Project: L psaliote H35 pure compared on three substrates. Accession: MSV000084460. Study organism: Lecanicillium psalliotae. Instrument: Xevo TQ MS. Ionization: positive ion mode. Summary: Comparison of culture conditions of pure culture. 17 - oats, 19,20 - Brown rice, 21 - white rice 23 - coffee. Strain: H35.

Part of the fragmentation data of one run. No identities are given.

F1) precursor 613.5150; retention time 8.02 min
73.045|9.2
131.086|14.1
135.119|10.6
221.081|16.8
222.085|9.7
267.985|9.6
268.001|18.9
268.998|24.6
277.217|14.0
282.045|14.4
283.050|15.5
291.130|10.2
340.369|10.6
355.070|11.6
356.069|75.7
357.068|100.0
358.065|42.3
402.990|15.1
499.387|15.6
594.868|14.6
595.484|10.7
597.492|15.8

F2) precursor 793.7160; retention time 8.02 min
97.103|18.1
159.114|15.1
202.160|100.0
236.245|18.7
305.244|19.3
327.234|16.3
337.274|41.0
415.284|45.8
439.350|30.1
447.304|16.9
457.374|20.5
495.337|25.3
497.366|22.3
505.353|21.1
513.393|31.3
513.410|21.9
514.398|39.5
522.450|17.5
531.390|29.5
597.526|16.9
749.485|15.1
761.517|16.9

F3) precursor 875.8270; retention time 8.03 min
245.229|5.9
337.270|13.2
437.337|7.1
451.358|8.4
515.408|6.4
521.436|27.4
522.438|12.1
539.443|35.2
540.445|8.0
577.454|11.4
581.455|7.3
593.458|12.5
595.473|100.0
596.476|45.8
597.485|9.7
611.484|5.7
613.492|6.3
614.474|6.6
691.565|5.9
751.580|6.4
857.709|16.4
858.708|7.6

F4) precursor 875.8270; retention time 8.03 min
123.123|6.7
199.147|6.8
201.157|7.9
337.278|12.1
504.438|6.6
511.383|6.7
521.434|42.3
522.438|6.6
539.446|23.7
540.441|7.5
559.452|8.1
577.454|6.8
593.450|20.3
594.462|8.9
595.471|100.0
596.474|55.3
597.478|23.8
763.591|15.3
777.597|7.4
791.635|8.2
857.714|8.3
858.714|6.8

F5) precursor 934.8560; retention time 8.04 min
537.833|8.6
637.479|100.0
637.504|25.5
638.482|54.7
639.496|8.3
653.475|46.3
654.479|30.5

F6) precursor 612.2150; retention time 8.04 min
147.070|16.1
221.084|19.5
222.080|16.2
261.217|8.8
267.002|18.0
267.995|14.8
268.014|7.9
268.999|13.4
277.215|19.8
279.225|8.2
281.048|13.2
282.047|32.3
283.045|14.0
342.043|9.1
355.073|81.7
356.074|100.0
357.067|63.2
358.065|21.6
401.977|11.4
401.992|13.1
403.987|10.7
523.446|8.8

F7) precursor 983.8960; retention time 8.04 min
135.107|38.1
259.199|25.4
301.259|46.0
368.238|34.9
399.333|31.7
501.168|36.5
570.016|66.7
573.372|46.0
618.440|28.6
641.392|28.6
653.486|100.0
654.461|28.6
686.478|34.9
687.488|41.3
698.504|38.1
701.463|33.3
780.476|25.4
824.611|25.4
895.674|31.7
901.475|50.8
921.017|42.9
940.439|31.7

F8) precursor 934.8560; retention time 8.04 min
311.305|9.3
319.218|10.3
637.446|15.4
637.481|100.0
638.483|42.7
639.484|11.7
653.471|46.3
654.482|28.0

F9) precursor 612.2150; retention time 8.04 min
189.119|18.6
221.072|6.5
221.086|17.2
222.082|9.8
222.092|9.4
233.195|13.8
263.234|5.6
267.001|17.9
268.000|17.6
277.211|21.0
281.059|13.2
283.048|21.0
301.259|6.8
324.989|8.6
339.282|22.7
355.074|46.7
356.069|96.7
357.072|100.0
358.065|17.1
401.986|10.7
411.208|7.2
594.587|5.9

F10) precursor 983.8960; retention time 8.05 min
180.135|35.2
222.143|44.5
253.076|74.1
281.051|33.3
343.008|51.9
394.300|79.6
469.331|33.3
475.283|70.4
494.260|38.9
525.290|33.3
560.530|44.5
612.688|40.7
634.509|33.3
653.467|53.7
687.506|33.3
688.377|55.6
701.529|35.2
842.586|33.3
857.631|100.0
882.655|38.9
897.635|37.0
927.761|96.3

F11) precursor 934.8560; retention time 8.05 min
637.481|100.0
638.483|55.7
639.477|9.4
653.461|23.0
653.487|30.1
654.478|15.3
916.338|6.7

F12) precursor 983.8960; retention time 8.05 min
83.090|39.2
171.097|63.6
213.167|43.3
414.286|37.9
505.342|40.5
545.386|32.4
553.395|33.8
566.373|100.0
611.467|71.6
616.335|37.9
618.504|39.2
653.464|79.7
654.495|60.8
681.474|46.0
686.456|36.5
687.291|35.1
687.529|68.9
697.498|60.8
895.638|41.9
926.731|83.8
967.953|50.0
981.715|44.6

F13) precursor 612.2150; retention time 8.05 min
73.047|12.9
147.066|11.5
149.044|16.5
187.105|10.1
221.084|66.6
222.081|18.3
224.081|25.1
266.996|27.6
267.007|16.1
267.996|24.9
268.992|23.0
281.055|43.7
282.056|22.3
283.046|10.4
355.070|51.4
356.073|100.0
357.064|73.1
358.057|27.6
358.135|10.4
415.042|11.1
417.038|22.1
596.566|11.1

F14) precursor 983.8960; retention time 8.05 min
266.996|36.7
271.142|32.1
293.167|90.2
321.233|27.5
356.277|27.5
410.221|32.1
542.502|29.0
581.352|84.1
589.477|42.8
653.482|36.7
686.429|39.7
687.500|100.0
687.542|45.2
704.643|29.0
741.491|44.3
791.540|74.9
800.643|30.6
816.393|30.6
824.598|47.4
954.661|42.8
964.728|44.3
981.708|81.1

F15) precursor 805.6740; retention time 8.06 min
262.251|12.3
523.322|100.0
524.328|34.5
621.483|8.1
626.584|12.9
628.589|6.8
746.481|8.4
805.663|8.4

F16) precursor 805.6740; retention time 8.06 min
262.251|18.6
523.323|100.0
524.324|29.7
621.486|10.2
805.666|10.0

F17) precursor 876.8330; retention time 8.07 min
149.133|8.9
175.148|9.3
385.305|6.4
451.355|6.3
503.428|10.3
521.433|45.4
522.438|14.0
539.447|23.9
540.443|9.2
559.459|7.8
577.462|9.9
593.465|13.8
595.470|100.0
596.473|55.8
597.473|10.4
598.462|6.9
598.493|7.1
613.484|9.5
763.593|6.6
805.631|9.0
857.706|6.2
858.704|10.4

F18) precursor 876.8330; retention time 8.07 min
337.273|20.9
411.347|8.2
503.415|7.3
509.409|7.9
521.438|23.7
522.441|14.1
523.437|7.6
539.444|21.8
540.453|7.7
577.457|11.7
593.455|17.0
594.454|8.4
595.474|100.0
596.474|52.1
597.479|28.5
613.481|12.0
614.487|8.1
759.563|7.6
763.591|8.1
784.666|10.1
857.698|7.3
858.708|8.8

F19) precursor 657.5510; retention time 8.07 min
123.133|37.5
133.082|28.0
179.182|47.7
213.163|44.3
261.220|43.2
275.242|44.3
341.303|40.9
377.258|32.6
377.282|72.6
385.223|43.2
442.373|31.8
475.150|30.7
476.127|100.0
519.172|30.7
533.380|30.7
543.476|26.1
545.444|27.3
574.235|26.0
575.213|36.4
599.518|31.8
600.487|82.3
617.490|54.6

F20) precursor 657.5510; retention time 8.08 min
109.105|88.9
123.123|14.2
233.156|13.5
271.976|17.4
285.190|16.7
304.280|13.5
317.222|52.2
340.282|16.7
371.244|38.6
414.362|25.1
469.401|13.5
477.183|14.2
478.145|23.6
478.164|20.6
483.401|13.5
515.175|32.8
533.558|29.0
575.236|100.0
576.245|17.6
586.439|13.5
638.593|15.5
641.515|23.8

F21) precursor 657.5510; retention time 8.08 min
89.057|49.7
281.150|31.2
281.269|60.1
302.853|31.2
321.242|47.4
349.219|30.1
359.357|24.3
361.210|47.4
379.258|27.7
433.329|27.7
463.098|33.5
467.370|23.1
477.161|47.7
478.149|27.7
517.216|48.9
534.206|21.9
548.403|23.1
575.235|52.0
576.208|28.5
599.503|60.1
600.497|64.7
657.559|100.0

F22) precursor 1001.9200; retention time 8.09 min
173.084|22.8
228.227|100.0
355.072|31.5
547.304|26.1
570.291|65.2
647.347|22.8
654.383|30.4
671.526|26.1
672.521|35.9
675.122|32.6
755.519|48.9
791.543|22.8
798.725|35.9
812.554|66.3
913.646|64.1
922.437|78.3
930.641|29.4
933.710|22.8
983.732|22.8
984.320|29.4
998.961|46.7
999.231|28.3

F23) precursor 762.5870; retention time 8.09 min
102.126|9.9
145.103|9.7
164.006|10.1
213.111|8.2
229.146|10.7
241.071|10.3
243.202|15.4
261.221|9.7
368.387|7.1
387.284|10.5
431.327|8.0
484.362|9.9
599.502|40.7
621.485|100.0
621.518|16.8
622.480|29.0
623.492|13.4
719.427|10.1
719.470|38.3
720.476|19.3
736.742|22.7
746.590|8.2

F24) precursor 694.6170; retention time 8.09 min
83.082|13.2
109.100|37.1
133.124|13.0
160.116|29.8
165.128|27.8
235.239|20.5
247.236|15.2
263.232|31.8
298.276|13.9
379.286|100.0
381.302|35.8
397.291|22.1
397.306|18.1
491.365|30.5
495.390|16.6
600.509|40.4
602.522|13.9
617.524|47.7
618.507|21.1
618.522|42.1
676.626|57.4
694.608|20.1

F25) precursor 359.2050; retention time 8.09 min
64.094|100.0
267.995|100.0
291.032|41.2
294.025|85.3
305.157|52.9
307.111|70.6
313.114|44.1
341.014|41.2

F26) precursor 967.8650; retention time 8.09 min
293.213|10.6
307.163|12.2
313.281|13.3
353.230|100.0
370.218|13.3
387.373|18.1
403.331|14.9
529.384|12.8
544.385|11.2
639.495|81.4
640.497|35.1
642.476|23.9
672.486|40.7
685.465|10.6
687.455|15.4
711.495|13.8
721.450|13.3
861.606|17.5
879.637|17.5
881.721|18.1
940.350|17.0
948.680|13.3

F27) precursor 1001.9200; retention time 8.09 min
248.064|39.4
335.154|43.9
351.272|45.4
492.260|57.6
659.529|39.4
671.465|50.0
673.500|42.4
685.467|36.4
699.505|48.5
701.464|37.9
732.485|40.9
853.576|69.7
855.568|40.9
871.602|96.9
907.158|100.0
913.637|42.4
914.628|36.4
914.680|37.9
958.493|51.5
983.699|40.9
984.677|39.4
999.773|47.0

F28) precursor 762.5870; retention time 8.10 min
102.127|21.0
120.967|13.1
164.004|13.4
211.160|8.7
277.222|7.8
353.229|6.9
369.318|6.7
411.330|10.5
449.344|5.3
467.366|6.4
468.380|5.9
545.434|6.2
574.438|6.4
576.476|15.2
599.504|12.8
600.504|19.9
621.484|100.0
622.484|56.8
623.489|9.4
639.519|5.6
719.469|26.0
720.449|11.5

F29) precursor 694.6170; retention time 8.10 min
97.097|12.8
124.123|12.2
149.137|17.3
170.106|12.3
189.164|19.2
245.227|10.5
246.229|12.3
263.241|19.7
281.244|11.4
298.272|10.5
339.237|11.0
379.279|100.0
379.304|20.5
381.300|18.1
397.290|16.8
490.136|10.5
617.509|33.5
617.531|15.6
641.499|12.3
659.515|20.6
677.618|52.1
694.610|30.6

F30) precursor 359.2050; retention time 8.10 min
148.083|53.3
197.131|96.7
238.871|100.0
279.100|66.7
303.210|66.7
306.988|60.0

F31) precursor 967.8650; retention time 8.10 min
351.224|24.6
351.371|21.2
353.227|100.0
475.378|13.8
501.336|11.3
516.376|12.9
533.526|24.6
540.323|13.3
613.463|13.8
639.489|44.4
640.487|24.2
654.441|12.9
670.471|24.1
687.475|15.8
688.484|12.5
739.479|15.0
838.620|27.5
851.606|13.3
879.617|22.9
880.619|34.2
950.719|17.9
965.700|18.3

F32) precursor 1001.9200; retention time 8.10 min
121.099|33.3
182.056|60.8
365.236|58.8
373.283|31.4
533.341|92.2
597.479|39.2
605.477|52.9
617.423|47.0
626.346|49.0
649.414|41.2
671.470|49.4
671.500|46.6
673.487|60.8
673.516|33.3
717.441|41.2
742.518|52.9
770.528|51.0
831.575|37.2
913.655|100.0
965.716|35.3
982.729|45.1
984.730|58.8

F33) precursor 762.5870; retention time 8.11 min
102.126|5.6
120.958|7.3
120.968|19.8
261.206|6.5
289.256|6.3
393.333|8.7
443.330|6.5
475.369|5.9
485.356|6.1
509.503|11.9
527.499|6.1
573.480|6.6
589.457|6.8
597.435|7.3
599.502|28.4
621.485|100.0
622.489|25.2
623.475|15.3
623.665|7.0
719.241|7.5
719.411|7.2
719.456|61.3

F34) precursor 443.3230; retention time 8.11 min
167.064|40.0
187.034|28.9
203.170|40.0
239.147|73.4
271.206|100.0
276.272|28.9
339.176|35.6
363.173|60.0
402.145|31.1
402.970|71.2
427.197|60.0
427.367|28.9

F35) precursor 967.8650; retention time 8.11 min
164.012|11.7
187.160|11.8
197.105|11.8
223.155|14.2
306.133|12.3
353.221|100.0
353.246|13.7
429.067|15.2
465.225|12.3
613.486|24.0
615.486|11.3
636.515|27.9
637.464|21.6
639.493|47.6
639.518|25.4
687.469|11.8
727.477|15.2
766.602|12.7
798.576|15.7
948.679|31.9
949.699|13.7
965.705|28.4

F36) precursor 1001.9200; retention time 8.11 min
336.164|50.1
337.294|31.7
341.265|31.7
353.215|31.7
360.216|45.1
419.308|33.4
507.367|30.0
577.325|35.1
653.437|30.0
671.505|68.4
672.332|53.4
672.521|31.7
689.512|35.1
700.439|98.5
737.691|30.0
811.424|53.4
872.593|40.1
913.613|78.6
913.641|100.0
959.141|35.1
981.689|55.1
999.731|50.1

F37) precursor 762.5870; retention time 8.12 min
120.967|5.1
164.002|7.8
164.012|8.5
203.187|5.5
439.219|11.6
599.502|11.0
599.526|9.4
600.486|9.7
600.511|11.5
621.482|100.0
622.458|5.1
622.496|26.6
623.497|6.2
639.483|4.5
674.537|5.0
719.458|36.8
720.470|16.1
721.467|5.9
727.537|4.5
745.575|7.5
746.568|5.3
747.586|6.8

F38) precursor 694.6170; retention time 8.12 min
123.115|14.2
132.045|15.4
161.134|25.4
263.237|19.5
317.241|14.8
337.179|43.0
337.196|20.7
379.285|100.0
380.286|50.4
380.307|29.3
383.291|14.2
397.286|36.7
398.292|22.5
399.306|14.2
599.493|37.1
599.521|13.5
601.503|31.4
617.520|52.1
618.517|23.7
658.608|28.7
676.633|46.2
677.611|48.5

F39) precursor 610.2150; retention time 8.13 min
73.045|11.3
147.058|6.8
221.084|41.0
222.087|4.2
223.082|4.0
266.999|34.7
267.997|6.4
268.989|3.3
281.042|8.2
281.053|21.1
282.053|11.8
283.049|5.2
326.960|9.1
355.069|100.0
356.070|31.7
357.070|17.8
363.250|3.0
400.984|9.9
401.976|3.2
489.064|6.8

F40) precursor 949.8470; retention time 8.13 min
283.257|31.2
307.260|35.1
335.222|36.6
339.292|23.9
351.253|39.6
375.171|31.3
419.235|29.9
490.330|38.1
493.381|53.7
616.512|38.8
619.531|24.6
635.460|32.1
654.479|100.0
655.479|27.8
656.508|28.4
669.472|33.0
671.464|38.7
671.488|33.7
672.498|24.0
860.628|29.9
861.633|70.9
947.687|24.1

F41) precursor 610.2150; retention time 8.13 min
73.046|6.4
148.062|5.0
221.084|26.0
222.085|9.1
266.999|20.3
268.001|3.6
281.049|21.1
282.052|4.7
313.275|3.3
355.071|100.0
356.071|26.4
357.068|18.5
400.981|5.0
415.029|7.3

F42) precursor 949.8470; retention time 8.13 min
79.055|49.1
277.225|70.7
325.301|71.6
347.852|34.5
352.271|37.9
419.242|33.6
492.358|25.9
600.502|72.4
615.489|40.5
616.470|26.7
617.494|64.7
618.452|41.4
653.483|62.5
655.488|56.3
667.439|50.2
671.501|25.9
741.317|38.8
771.607|39.7
779.616|100.0
820.618|31.0
895.772|49.1
931.696|44.0

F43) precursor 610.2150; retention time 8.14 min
73.047|7.6
221.085|29.0
222.088|3.5
267.000|30.4
268.002|6.0
268.999|3.5
277.219|4.0
281.048|28.2
282.052|15.2
295.058|8.0
326.968|6.1
339.030|3.4
355.069|100.0
356.068|46.8
357.062|23.5
400.984|8.1
401.988|3.5
415.032|5.9
416.040|3.3

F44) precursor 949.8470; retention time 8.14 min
283.260|78.9
296.250|18.5
321.246|16.3
351.216|20.1
353.228|28.3
441.375|58.8
492.361|30.8
492.384|33.6
493.372|15.2
533.408|18.0
597.447|25.0
613.477|22.3
615.492|25.0
637.489|22.3
653.470|100.0
669.443|37.8
670.466|18.7
670.495|17.3
671.498|31.0
831.358|16.3
860.635|22.3
932.942|30.5

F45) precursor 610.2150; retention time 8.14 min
221.083|29.8
222.082|8.2
266.998|28.7
267.998|8.8
268.993|3.1
281.052|24.3
282.055|3.4
326.968|6.2
355.069|100.0
356.069|34.2
357.067|23.3
400.986|8.0
401.988|5.8
415.034|7.8
489.050|4.1

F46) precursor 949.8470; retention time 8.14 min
150.139|67.8
335.226|66.9
353.225|42.8
391.239|26.7
437.336|23.1
492.398|23.9
529.290|22.4
557.396|24.5
597.409|75.9
599.786|25.2
600.506|27.4
635.470|31.0
637.473|23.8
638.492|41.1
651.446|22.6
653.475|44.0
653.499|41.0
655.477|29.0
655.499|37.3
656.247|32.4
671.470|100.0
671.496|64.4

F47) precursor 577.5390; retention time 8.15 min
69.069|15.4
81.073|46.0
107.082|18.8
111.119|17.9
129.865|23.1
135.114|36.7
136.123|17.9
137.098|24.8
151.121|20.5
247.252|16.2
248.245|39.3
257.101|23.1
265.255|100.0
266.262|30.8
283.265|27.3
326.952|23.1
368.880|16.2
405.123|23.9
407.333|32.5
510.401|35.9
538.221|21.4
539.222|21.4

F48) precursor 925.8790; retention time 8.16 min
142.011|56.4
217.184|36.2
259.211|34.1
431.390|61.3
475.790|34.1
595.463|47.3
598.503|33.4
613.487|66.5
614.479|50.1
615.499|36.4
654.852|42.4
700.078|37.6
706.732|64.0
875.692|57.8
876.712|47.3
893.671|34.2
893.730|53.9
894.717|100.0
907.695|44.5
907.755|54.3
908.742|87.7
910.722|38.8

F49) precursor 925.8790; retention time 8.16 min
71.083|35.4
93.064|24.1
162.096|23.6
213.163|24.6
219.217|32.3
245.220|52.8
299.121|25.6
509.399|48.2
595.471|48.7
598.485|23.1
613.246|21.0
615.503|47.2
629.485|27.0
754.796|20.5
813.467|25.6
875.691|33.3
893.703|100.0
893.746|38.9
894.767|23.7
895.754|36.9
906.720|21.0
907.749|36.4

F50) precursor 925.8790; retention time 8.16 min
59.088|29.6
109.101|56.6
121.103|16.5
172.122|24.4
257.191|34.8
273.184|17.4
309.269|34.0
388.328|35.2
414.337|16.1
427.347|33.5
487.383|16.1
497.395|26.1
498.360|22.6
595.465|41.4
597.495|15.2
631.482|20.5
875.703|43.6
878.727|18.7
893.725|100.0
894.718|41.7
907.729|27.3
908.743|21.2

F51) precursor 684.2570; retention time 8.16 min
147.060|5.6
207.030|8.1
221.075|11.8
221.087|23.3
222.087|7.9
266.998|6.6
281.047|12.2
341.016|100.0
341.047|5.5
342.009|20.1
342.027|28.7
343.020|13.5
355.068|42.7
356.071|13.7
357.064|11.5
400.991|8.4
401.985|8.8
429.085|50.8
430.086|17.1
431.091|13.1
440.399|6.2
489.067|7.1

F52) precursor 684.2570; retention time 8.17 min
73.049|8.0
207.020|10.6
207.037|20.5
208.027|5.8
221.084|20.2
225.040|6.0
267.002|15.6
281.054|23.5
282.055|6.0
341.014|100.0
342.018|38.4
343.011|13.5
343.026|7.0
355.072|50.5
356.072|17.6
357.069|6.2
429.086|53.3
430.066|7.5
430.089|19.7
431.071|5.9
431.091|12.6
665.623|5.7

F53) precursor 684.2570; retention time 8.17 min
73.047|11.2
147.065|8.0
207.026|12.9
207.039|7.6
221.085|40.9
267.000|22.7
281.050|11.8
341.015|100.0
342.015|39.4
342.996|6.2
343.009|16.0
343.025|11.6
355.071|52.7
356.071|18.7
357.069|7.8
359.028|6.3
401.987|13.4
429.087|85.7
430.084|34.7
431.080|19.1
432.090|9.7
665.616|13.3

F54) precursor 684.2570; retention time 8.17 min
147.069|5.5
207.033|22.8
221.083|31.1
223.076|5.3
266.982|3.7
266.998|14.0
281.048|13.9
281.067|8.1
282.049|8.2
285.027|4.7
324.990|6.1
341.016|100.0
342.015|18.5
343.014|17.5
355.070|39.0
356.070|14.5
357.059|13.3
357.076|5.0
429.090|34.6
430.084|33.5
431.082|5.6
490.065|4.4

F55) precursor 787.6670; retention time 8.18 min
110.106|30.8
147.113|28.8
184.073|36.9
214.086|27.7
245.041|35.4
331.263|46.1
337.174|64.6
361.005|36.9
410.291|41.5
413.362|32.3
439.363|41.5
491.335|54.5
491.368|100.0
497.250|27.7
509.376|36.9
543.645|55.4
575.500|78.5
616.479|90.7
662.479|49.2
662.541|58.5
672.497|41.5
698.550|44.6

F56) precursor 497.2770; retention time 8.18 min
133.086|100.0
217.100|61.0
245.221|77.4
262.228|45.2
283.174|48.4
285.177|60.9
298.158|45.2
348.190|51.6
353.152|45.2
381.210|58.1
408.326|70.9
423.322|67.7
457.281|51.6
459.120|41.9
460.151|64.5
497.279|69.9

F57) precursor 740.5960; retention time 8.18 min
599.503|100.0
600.505|46.3
601.508|10.5

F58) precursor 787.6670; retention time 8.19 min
186.071|27.9
186.082|58.0
195.044|27.5
213.167|27.5
293.043|23.1
339.302|46.2
379.308|35.2
441.232|38.5
487.286|56.1
491.325|34.1
491.368|100.0
492.374|34.1
493.363|29.7
493.387|51.7
505.346|34.1
505.388|30.8
507.396|30.8
531.362|45.1
532.332|34.1
573.519|30.8
600.489|62.7
691.129|61.6

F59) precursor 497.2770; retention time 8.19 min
89.057|14.6
111.035|30.1
133.085|100.0
135.122|18.6
155.033|19.8
177.118|18.4
285.184|17.4
299.754|38.4
342.207|29.1
373.141|19.8
378.281|37.2
395.179|20.9
401.318|22.1
411.362|22.1
413.340|24.4
415.234|18.6
444.272|73.2
453.165|36.0
461.329|16.3
497.280|29.1

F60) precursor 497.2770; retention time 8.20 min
133.092|43.8
201.037|35.4
227.077|27.1
277.212|35.4
283.174|26.7
284.168|30.8
288.140|52.1
289.124|41.7
290.126|56.2
292.113|35.4
335.240|31.2
340.282|54.2
365.114|43.8
399.228|37.5
406.307|31.2
406.336|100.0
479.411|35.4

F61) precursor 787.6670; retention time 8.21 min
95.083|48.9
96.077|80.8
109.099|59.6
173.085|42.1
185.085|68.1
233.188|65.9
288.213|42.5
393.329|46.8
467.145|42.5
492.359|57.4
498.221|63.8
506.351|97.9
507.349|50.0
507.375|43.7
515.673|61.7
575.513|59.6
577.505|61.7
580.656|93.6
600.505|100.0
611.475|53.2
773.582|87.2
785.632|42.5

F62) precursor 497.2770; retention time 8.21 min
89.062|90.7
102.124|42.6
116.070|46.3
133.085|50.0
135.113|24.1
217.114|37.0
237.056|29.6
289.135|35.2
321.186|31.5
337.174|68.5
339.280|31.5
349.199|31.5
411.227|33.3
435.254|83.3
442.219|35.2
457.230|42.6
459.108|35.2
465.291|46.3
467.341|25.9
497.271|100.0

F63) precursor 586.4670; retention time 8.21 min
77.890|7.3
216.036|3.7
418.252|5.5
474.310|64.6
475.309|11.3
475.326|28.7
476.330|5.6
477.339|5.3
530.370|100.0
531.374|29.0
532.388|7.1
562.763|8.2
